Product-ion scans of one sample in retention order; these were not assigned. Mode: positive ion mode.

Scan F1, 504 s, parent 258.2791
258.2785 999
90.0909 6

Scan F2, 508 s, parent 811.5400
811.5350 999
811.7228 37
811.6679 37

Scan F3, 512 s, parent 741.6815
214.2522 999
215.2556 462
429.3143 252
428.3118 191
216.2590 91
447.3220 35

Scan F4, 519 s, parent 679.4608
679.4576 999

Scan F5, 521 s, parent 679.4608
679.4577 999
679.6016 29

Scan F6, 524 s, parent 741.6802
214.2519 999
215.2552 472
216.2588 101

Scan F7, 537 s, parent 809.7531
242.2851 999
737.4587 875
300.2845 242
276.1132 182
757.6825 182
284.1879 176
737.8369 174
501.4657 170
249.7465 169
394.1232 168
67.9556 165
68.0710 161
89.9218 160
458.7581 159
119.0289 158
405.3192 153
103.8731 150
127.9858 148
259.3171 145
86.0058 142

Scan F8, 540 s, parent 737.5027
737.4997 999

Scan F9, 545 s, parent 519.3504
519.3473 999
184.0724 14

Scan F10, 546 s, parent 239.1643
239.1631 999
239.0864 132
239.2001 59

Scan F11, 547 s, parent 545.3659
545.3643 999
503.3163 7

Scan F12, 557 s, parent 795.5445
795.5399 999
795.7232 32
795.6690 30

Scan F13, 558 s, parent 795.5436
795.5410 999

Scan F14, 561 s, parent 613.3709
613.3685 999
613.4924 27

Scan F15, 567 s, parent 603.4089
603.4048 999
561.3590 6

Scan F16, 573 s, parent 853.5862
853.5817 999
853.7866 32
853.7217 30

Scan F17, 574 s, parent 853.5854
853.5823 999
853.7202 47
853.7874 38

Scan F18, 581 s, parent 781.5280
781.5241 999
781.7029 35
781.6470 29

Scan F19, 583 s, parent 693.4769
693.4727 999

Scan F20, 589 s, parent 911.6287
911.6234 999
911.8490 34
911.7780 28

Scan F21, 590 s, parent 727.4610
727.4569 999
727.6179 37
727.5669 34

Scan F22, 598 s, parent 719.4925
719.4881 999

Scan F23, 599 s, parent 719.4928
719.4888 999
677.4517 5

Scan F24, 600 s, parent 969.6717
969.6656 999
969.8299 53
969.9134 42

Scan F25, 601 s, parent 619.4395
619.4369 999

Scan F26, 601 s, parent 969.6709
969.6649 999
969.8311 42
969.9117 40

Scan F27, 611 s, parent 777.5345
777.5303 999
777.6526 38
777.7062 33

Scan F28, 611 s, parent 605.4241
605.4211 999

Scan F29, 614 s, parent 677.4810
677.4781 999

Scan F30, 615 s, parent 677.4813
677.4783 999
677.5762 29
677.6216 27

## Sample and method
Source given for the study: environmental samples
Instrument: LTQ Orbitrap Elite
Study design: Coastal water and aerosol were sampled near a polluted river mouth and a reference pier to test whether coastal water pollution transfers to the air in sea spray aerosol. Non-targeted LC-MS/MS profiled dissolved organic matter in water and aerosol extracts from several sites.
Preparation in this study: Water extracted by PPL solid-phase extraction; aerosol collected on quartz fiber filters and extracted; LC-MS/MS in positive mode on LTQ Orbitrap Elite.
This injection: extract: PPL solid-phase extraction; latitude and longitude as deposited: 32.55 N, 117.08 W; setting: river water (Tijuana River); material: seawater or river water; site: Tijuana River; method: LC-MS/MS positive mode, LTQ Orbitrap Elite
Title: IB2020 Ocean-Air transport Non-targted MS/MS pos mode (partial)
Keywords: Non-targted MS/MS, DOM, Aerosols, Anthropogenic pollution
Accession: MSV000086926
